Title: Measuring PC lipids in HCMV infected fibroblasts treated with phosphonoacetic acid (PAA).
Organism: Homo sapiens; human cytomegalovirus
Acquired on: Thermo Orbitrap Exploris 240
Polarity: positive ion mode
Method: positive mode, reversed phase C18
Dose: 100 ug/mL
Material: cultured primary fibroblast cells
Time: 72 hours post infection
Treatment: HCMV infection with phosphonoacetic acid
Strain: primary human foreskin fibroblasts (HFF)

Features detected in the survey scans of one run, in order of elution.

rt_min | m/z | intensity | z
11.79 | 230.2114 | 1.1e5 | -
11.79 | 422.3265 | 9.6e4 | -
11.79 | 560.8710 | 6.8e4 | -
11.81 | 1263.1711 | 7.0e5 | 1
11.81 | 1268.1255 | 6.7e5 | 1
11.81 | 710.6806 | 6.1e5 | 1
11.81 | 696.6653 | 5.5e5 | -
11.81 | 661.5318 | 4.9e5 | 1
11.81 | 697.6685 | 4.2e5 | -
11.81 | 1035.8353 | 2.9e5 | -
11.81 | 386.3786 | 1.4e5 | -
11.81 | 1600.4433 | 1.2e5 | 1
11.81 | 546.4512 | 9.5e4 | -
11.81 | 206.1903 | 9.1e4 | -
11.82 | 695.5735 | 4.2e5 | -
11.82 | 696.5771 | 3.5e5 | -
11.82 | 515.8912 | 1.3e5 | -
11.82 | 872.6507 | 1.1e5 | -
11.82 | 761.5884 | 8.9e4 | -
11.82 | 485.4674 | 8.9e4 | -
11.82 | 394.3466 | 7.8e4 | -
11.84 | 746.6808 | 5.7e5 | 1
11.84 | 760.6963 | 3.9e5 | 1
11.84 | 311.2344 | 1.1e5 | -
11.84 | 211.1935 | 6.1e4 | -
11.86 | 853.7256 | 7.8e5 | 1
11.86 | 518.3838 | 1.1e5 | -
11.86 | 640.6629 | 8.4e4 | -
11.86 | 712.4862 | 6.6e4 | -
11.87 | 1006.8799 | 1.6e5 | 1
11.87 | 978.8488 | 1.4e5 | -
11.87 | 258.1799 | 1.3e5 | -
11.87 | 992.8630 | 9.8e4 | -
11.89 | 922.7854 | 4.6e5 | 1
11.89 | 869.6992 | 3.4e5 | 1
11.89 | 964.8325 | 1.7e5 | 1
11.89 | 895.8484 | 1.2e5 | -
11.89 | 1244.0028 | 1.1e5 | 1
11.89 | 205.0860 | 6.9e4 | -
11.90 | 776.7276 | 7.9e5 | 1
11.90 | 772.6961 | 5.2e5 | 1
11.90 | 810.7538 | 3.1e5 | 1
11.90 | 726.5021 | 1.2e5 | -
11.90 | 612.1827 | 7.0e4 | -
11.92 | 800.7276 | 6.8e5 | 1
11.92 | 697.5892 | 5.8e5 | 1
11.92 | 748.6963 | 5.5e5 | 1
11.92 | 762.7123 | 4.9e5 | 1
11.92 | 786.7118 | 4.1e5 | 1
11.92 | 721.5890 | 3.8e5 | 1
11.92 | 743.6451 | 2.0e5 | -
11.92 | 886.7860 | 1.1e5 | -
11.92 | 562.4460 | 9.5e4 | -
11.92 | 582.8619 | 8.4e4 | -
11.92 | 443.2202 | 8.2e4 | -
11.92 | 625.2354 | 7.3e4 | -
11.94 | 1061.8508 | 2.3e5 | 1
11.94 | 678.6182 | 1.9e5 | -
11.94 | 1033.8796 | 1.5e5 | -
11.94 | 610.6244 | 9.0e4 | -
11.95 | 948.7761 | 5.8e5 | 1
11.95 | 940.8325 | 3.6e5 | 1
11.95 | 1316.2053 | 2.7e5 | -
11.95 | 1018.8593 | 2.0e5 | 1
11.95 | 903.7416 | 1.9e5 | -
11.95 | 955.8511 | 1.8e5 | -
11.95 | 954.8485 | 1.8e5 | -
11.95 | 1320.1581 | 1.5e5 | 1
11.95 | 592.4574 | 1.1e5 | -
11.95 | 633.5580 | 1.0e5 | -
11.95 | 685.4354 | 9.6e4 | -
11.97 | 982.8793 | 3.7e5 | 1
11.97 | 687.5476 | 3.4e5 | 1
11.97 | 532.4360 | 2.4e5 | -
11.97 | 506.4200 | 1.8e5 | -
11.97 | 969.8668 | 1.5e5 | -
11.97 | 887.7886 | 8.6e4 | -
11.99 | 930.8477 | 8.0e5 | 1
11.99 | 879.7409 | 4.6e5 | 1
11.99 | 878.8168 | 4.0e5 | 1
11.99 | 544.4357 | 1.6e5 | -
11.99 | 439.4620 | 1.3e5 | -
11.99 | 213.2041 | 7.4e4 | -
11.99 | 210.1852 | 6.4e4 | -
11.99 | 249.1849 | 6.3e4 | -
11.99 | 453.4779 | 6.1e4 | -
12.00 | 920.8599 | 4.0e5 | -
12.00 | 895.7147 | 2.3e5 | 1
12.00 | 596.6085 | 9.2e4 | -
12.00 | 564.4254 | 8.2e4 | -
12.02 | 1008.8947 | 3.3e5 | 1
12.02 | 929.7566 | 1.4e5 | -
12.02 | 473.4399 | 7.0e4 | -
12.03 | 966.8482 | 3.1e5 | 1
12.03 | 994.8793 | 2.3e5 | 1
12.03 | 446.8876 | 1.6e5 | -
12.03 | 282.2216 | 1.6e5 | -
12.03 | 872.6506 | 1.2e5 | -
12.03 | 948.8039 | 9.6e4 | -
12.03 | 907.2604 | 7.9e4 | -
